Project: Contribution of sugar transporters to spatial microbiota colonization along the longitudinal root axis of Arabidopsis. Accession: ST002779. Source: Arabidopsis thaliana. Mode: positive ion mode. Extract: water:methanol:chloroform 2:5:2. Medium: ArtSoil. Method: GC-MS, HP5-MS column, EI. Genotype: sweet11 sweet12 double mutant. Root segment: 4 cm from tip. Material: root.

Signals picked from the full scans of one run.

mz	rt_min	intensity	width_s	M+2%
70.0	7.14	3.8e4	2	-
115.0	7.14	2.7e4	1	-
66.0	7.14	2.3e4	2	-
118.0	7.14	2.0e4	2	-
116.0	7.14	1.7e4	1	-
175.0	7.14	1.7e4	2	-
61.0	7.14	1.5e4	2	-
71.1	7.14	1.3e4	2	-
188.0	7.14	1.1e4	1	-
158.0	7.14	1.1e4	1	-
176.0	7.14	9.9e3	2	-
144.0	7.14	1.4e4	2	-
355.1	7.16	2.5e4	1	24
267.0	7.16	2.2e4	1	17
155.0	7.17	5.0e4	1	8
81.0	7.17	8.9e3	2	-
142.0	7.18	8.8e3	2	-
71.0	7.22	1.3e4	2	-
86.1	7.28	4.5e4	1	-
187.1	7.40	1.5e4	1	6
117.0	7.40	8.8e3	2	-
180.1	7.48	3.1e4	1	5
165.0	7.48	9.3e3	1	-
70.1	7.52	1.4e4	2	-
281.0	7.52	1.2e5	2	19
369.1	7.52	4.7e4	2	26
207.0	7.52	1.4e4	2	14
265.0	7.52	1.3e4	2	-
249.0	7.52	8.4e3	2	-
86.1	7.53	2.8e4	1	-
241.0	7.57	4.2e4	1	9
73.1	7.68	3.8e5	1	-
89.0	7.68	7.9e4	1	6
146.1	7.68	1.3e4	1	-
86.0	7.68	1.1e4	2	-
119.0	7.68	1.1e4	2	-
72.1	7.68	1.0e4	2	-
132.1	7.68	6.3e5	1	-
102.0	7.68	1.9e4	1	-
103.1	7.68	1.6e4	2	-
191.1	7.68	1.2e4	1	13
211.0	7.70	1.4e4	1	11
126.0	7.70	1.2e4	2	-
131.1	7.87	1.6e4	2	-
228.1	7.93	2.2e5	1	4
73.1	7.93	1.6e5	2	-
184.0	7.93	1.0e5	1	4
134.0	7.93	7.4e4	2	20
110.0	7.93	5.8e4	1	-
285.1	7.93	1.0e4	1	6
72.0	7.93	1.0e4	2	-
117.0	7.94	1.1e4	2	-
215.1	7.94	8.4e3	1	13
281.0	7.97	2.4e4	2	-
369.1	7.97	8.5e3	1	30
144.1	8.00	1.8e5	1	5
218.1	8.00	4.1e4	1	11
169.0	8.04	1.1e4	1	10
169.0	8.09	1.4e4	1	8
281.0	8.17	1.0e5	1	19
369.1	8.17	3.6e4	1	24
207.0	8.17	1.3e4	2	15
265.0	8.17	9.3e3	1	-
189.1	8.17	4.3e4	2	16
149.0	8.17	1.8e4	3	-
99.0	8.17	1.0e4	2	-
171.1	8.17	5.2e4	2	14
174.1	8.20	1.1e4	1	-
73.1	8.28	9.2e4	2	-
117.1	8.28	5.2e4	1	9
116.1	8.28	2.4e4	1	-
103.0	8.28	1.4e4	1	-
101.0	8.28	8.4e3	1	-
131.1	8.28	6.2e4	1	11
180.0	8.28	1.1e4	2	-
179.0	8.33	5.1e4	1	6
105.0	8.33	2.6e4	1	-
135.0	8.33	2.8e4	1	7
228.1	8.33	9.8e3	1	5
110.0	8.33	1.2e4	2	-
175.1	8.43	4.9e4	2	2
190.1	8.43	9.0e3	2	-
132.1	8.45	2.0e4	2	-
116.0	8.45	1.7e4	1	-
201.1	8.46	3.0e4	1	7
117.0	8.46	1.8e4	2	-
228.0	8.48	1.1e4	1	9
131.1	8.51	2.5e4	2	-
84.1	8.52	2.3e4	1	-
174.1	8.57	1.4e5	2	8
100.1	8.57	1.5e4	2	-
86.0	8.57	1.2e4	2	-
158.1	8.62	5.5e4	2	5
71.1	8.65	1.1e4	2	-
218.1	8.65	2.6e4	1	11
129.0	8.65	8.8e3	2	-
103.0	8.66	4.8e4	2	-
204.1	8.66	1.2e4	1	-
203.1	8.66	8.7e3	2	-
147.1	8.66	3.6e5	2	10
